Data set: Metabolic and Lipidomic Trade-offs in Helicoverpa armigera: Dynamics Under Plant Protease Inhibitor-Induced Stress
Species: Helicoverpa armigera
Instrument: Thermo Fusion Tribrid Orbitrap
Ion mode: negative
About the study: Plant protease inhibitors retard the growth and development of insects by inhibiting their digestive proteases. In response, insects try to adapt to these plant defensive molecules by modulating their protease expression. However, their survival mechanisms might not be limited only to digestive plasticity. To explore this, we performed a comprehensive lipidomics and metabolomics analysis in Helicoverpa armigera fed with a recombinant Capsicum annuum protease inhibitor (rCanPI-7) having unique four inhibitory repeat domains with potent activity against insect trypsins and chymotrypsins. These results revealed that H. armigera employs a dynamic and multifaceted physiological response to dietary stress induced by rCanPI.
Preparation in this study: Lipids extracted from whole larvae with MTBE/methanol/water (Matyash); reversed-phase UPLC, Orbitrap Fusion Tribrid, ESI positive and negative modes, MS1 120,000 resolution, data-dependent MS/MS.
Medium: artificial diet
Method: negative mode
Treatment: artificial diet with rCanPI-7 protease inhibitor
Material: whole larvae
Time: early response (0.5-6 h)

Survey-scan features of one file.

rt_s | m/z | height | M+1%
1054 | 715.8472 | 6.9e4 | -
1054 | 880.7987 | 2.5e4 | -
1054 | 914.7924 | 2.2e4 | 58
1054 | 728.3547 | 1.8e4 | -
1054 | 1011.7589 | 1.8e4 | -
1054 | 716.3460 | 1.4e4 | -
1054 | 700.9129 | 1.2e4 | -
1054 | 812.3146 | 1.1e4 | -
1054 | 894.3078 | 1.0e4 | -
1054 | 790.8190 | 9.7e3 | 130
1054 | 682.8504 | 9.3e3 | -
1056 | 613.8622 | 3.0e4 | -
1056 | 846.8049 | 2.9e4 | 42
1056 | 879.7998 | 2.7e4 | -
1056 | 817.3284 | 2.2e4 | -
1056 | 1049.7688 | 2.1e4 | 101
1056 | 851.3224 | 1.7e4 | -
1056 | 598.9350 | 1.6e4 | -
1056 | 825.3215 | 1.4e4 | -
1056 | 860.3147 | 1.1e4 | -
1058 | 748.8393 | 6.3e4 | 67
1058 | 919.8086 | 4.1e4 | -
1058 | 982.7797 | 2.5e4 | 51
1058 | 948.7860 | 2.3e4 | -
1058 | 1084.7608 | 2.2e4 | -
1058 | 681.3532 | 1.7e4 | -
1058 | 1164.7507 | 1.4e4 | -
1058 | 445.0738 | 1.1e4 | -
1059 | 816.8271 | 6.1e4 | 82
1059 | 612.8640 | 4.1e4 | -
1059 | 681.8502 | 4.0e4 | -
1059 | 1021.7876 | 3.3e4 | 49
1059 | 1016.7738 | 2.9e4 | 58
1059 | 1186.7426 | 2.2e4 | 60
1059 | 796.3420 | 2.1e4 | -
1059 | 987.2978 | 1.7e4 | -
1059 | 953.3037 | 1.6e4 | 62
1059 | 1089.2785 | 1.6e4 | -
1059 | 899.3238 | 1.4e4 | -
1059 | 1158.2654 | 1.2e4 | -
1059 | 1028.7772 | 1.2e4 | 96
1059 | 886.3142 | 1.2e4 | 114
1059 | 995.2905 | 1.2e4 | -
1059 | 892.8013 | 1.2e4 | -
1059 | 1131.2653 | 1.1e4 | -
1059 | 853.8218 | 9.9e3 | -
1061 | 851.8213 | 5.4e4 | -
1061 | 885.8136 | 3.5e4 | 39
1061 | 1117.7555 | 1.8e4 | 92
1061 | 783.3345 | 1.8e4 | -
1061 | 1151.7495 | 1.7e4 | 100
1061 | 1055.2852 | 1.6e4 | -
1061 | 1083.7619 | 1.6e4 | -
1061 | 715.3472 | 1.6e4 | -
1061 | 631.3889 | 1.4e4 | -
1061 | 931.0164 | 1.3e4 | -
1063 | 783.8342 | 6.2e4 | -
1063 | 919.3102 | 1.5e4 | -
1063 | 934.7817 | 1.3e4 | -
1063 | 785.8332 | 1.3e4 | -
1063 | 1165.7537 | 1.3e4 | -
1063 | 759.9575 | 1.2e4 | -
1063 | 520.9330 | 1.1e4 | -
1063 | 818.3270 | 1.1e4 | 126
1065 | 852.3205 | 1.5e4 | -
1065 | 1021.2911 | 1.4e4 | 88
1065 | 549.8911 | 1.4e4 | -
1065 | 625.8654 | 1.3e4 | -
1065 | 653.3738 | 1.2e4 | -
1065 | 960.7908 | 1.2e4 | -
1067 | 1055.7831 | 4.1e4 | -
1067 | 1096.7642 | 1.6e4 | -
1067 | 452.9423 | 1.4e4 | -
1067 | 1191.2599 | 1.4e4 | -
1067 | 588.9262 | 1.4e4 | -
1067 | 409.0971 | 1.1e4 | -
1067 | 1056.2834 | 1.1e4 | -
1068 | 990.1390 | 1.6e4 | -
